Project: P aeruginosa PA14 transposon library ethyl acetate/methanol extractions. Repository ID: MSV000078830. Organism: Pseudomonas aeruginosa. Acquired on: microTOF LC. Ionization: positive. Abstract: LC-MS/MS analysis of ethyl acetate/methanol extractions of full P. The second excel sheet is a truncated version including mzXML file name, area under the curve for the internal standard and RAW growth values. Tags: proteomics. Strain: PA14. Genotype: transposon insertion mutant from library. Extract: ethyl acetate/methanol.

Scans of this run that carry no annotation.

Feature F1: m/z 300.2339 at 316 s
120.043 ... 1, 159.068 ... 21, 160.071 ... 3, 168.078 ... 2, 172.076 ... 16, 173.073 ... 1, 184.077 ... 11, 185.081 ... 8, 186.090 ... 8, 187.098 ... 1, 198.087 ... 2, 199.094 ... 1, 200.111 ... 1, 212.113 ... 1, 214.115 ... 2, 226.122 ... 1, 228.139 ... 1, 242.154 ... 1, 277.180 ... 1, 298.217 ... 25, 298.348 ... 2, 300.231 ... 100

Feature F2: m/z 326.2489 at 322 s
94.067 ... 6, 138.984 ... 5, 146.030 ... 9, 159.069 ... 27, 161.075 ... 5, 172.072 ... 35, 173.082 ... 11, 175.080 ... 5, 183.067 ... 9, 184.076 ... 33, 185.085 ... 7, 186.098 ... 5, 190.022 ... 6, 196.089 ... 6, 198.094 ... 19, 199.094 ... 9, 212.103 ... 7, 214.116 ... 5, 220.058 ... 5, 284.244 ... 5, 324.232 ... 80, 326.250 ... 100

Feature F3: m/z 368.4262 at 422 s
202.187 ... 5, 368.421 ... 100

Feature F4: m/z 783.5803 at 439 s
189.016 ... 4, 279.166 ... 2, 281.174 ... 2, 301.138 ... 7, 391.281 ... 63, 392.289 ... 18, 393.296 ... 76, 394.297 ... 12, 413.265 ... 100, 414.267 ... 28, 776.851 ... 2

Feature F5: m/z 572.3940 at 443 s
83.088 ... 10, 97.064 ... 8, 109.102 ... 14, 131.097 ... 13, 147.040 ... 11, 175.111 ... 10, 184.103 ... 13, 202.119 ... 15, 220.123 ... 10, 229.151 ... 9, 248.131 ... 14, 249.136 ... 9, 266.137 ... 21, 267.148 ... 10, 304.043 ... 10, 317.288 ... 15, 349.136 ... 8, 441.344 ... 8, 460.264 ... 22, 512.369 ... 20, 549.533 ... 12, 572.388 ... 100

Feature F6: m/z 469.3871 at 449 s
172.116 ... 16, 185.108 ... 6, 205.189 ... 7, 205.893 ... 10, 251.173 ... 8, 270.241 ... 7, 293.217 ... 6, 296.302 ... 6, 368.367 ... 6, 431.425 ... 6, 466.424 ... 7, 467.376 ... 11, 469.384 ... 100

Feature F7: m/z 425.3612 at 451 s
175.143 ... 10, 205.189 ... 10, 285.250 ... 7, 407.291 ... 20, 408.283 ... 8, 423.322 ... 100

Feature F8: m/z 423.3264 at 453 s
95.084 ... 3, 149.026 ... 4, 152.155 ... 3, 169.943 ... 2, 217.155 ... 3, 283.089 ... 3, 293.227 ... 2, 338.230 ... 1, 350.257 ... 2, 351.229 ... 2, 367.255 ... 2, 378.083 ... 2, 378.392 ... 2, 391.250 ... 2, 393.278 ... 2, 394.265 ... 2, 407.292 ... 17, 408.294 ... 8, 421.308 ... 1, 423.322 ... 100

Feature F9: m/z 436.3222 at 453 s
70.071 ... 2, 99.046 ... 3, 149.018 ... 2, 150.039 ... 2, 317.300 ... 3, 324.195 ... 2, 351.217 ... 3, 352.240 ... 2, 355.333 ... 2, 364.223 ... 2, 380.252 ... 13, 404.263 ... 3, 406.291 ... 1, 420.291 ... 5, 421.296 ... 3, 433.335 ... 2, 434.029 ... 3, 434.369 ... 3, 436.318 ... 100

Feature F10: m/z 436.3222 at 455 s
71.088 ... 16, 104.968 ... 15, 223.217 ... 25, 233.153 ... 17, 258.232 ... 13, 278.177 ... 15, 380.255 ... 100, 383.255 ... 16, 420.278 ... 20, 433.310 ... 21

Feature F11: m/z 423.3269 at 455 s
150.101 ... 7, 254.975 ... 5, 321.994 ... 4, 391.264 ... 4, 392.242 ... 4, 393.265 ... 9, 407.285 ... 16, 408.296 ... 5, 421.342 ... 4, 423.321 ... 100

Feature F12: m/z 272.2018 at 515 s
146.061 ... 9, 158.053 ... 8, 159.069 ... 11, 160.073 ... 19, 168.076 ... 6, 172.077 ... 15, 184.074 ... 22, 185.085 ... 20, 198.085 ... 9, 214.123 ... 8, 258.192 ... 9, 270.186 ... 32, 272.202 ... 100
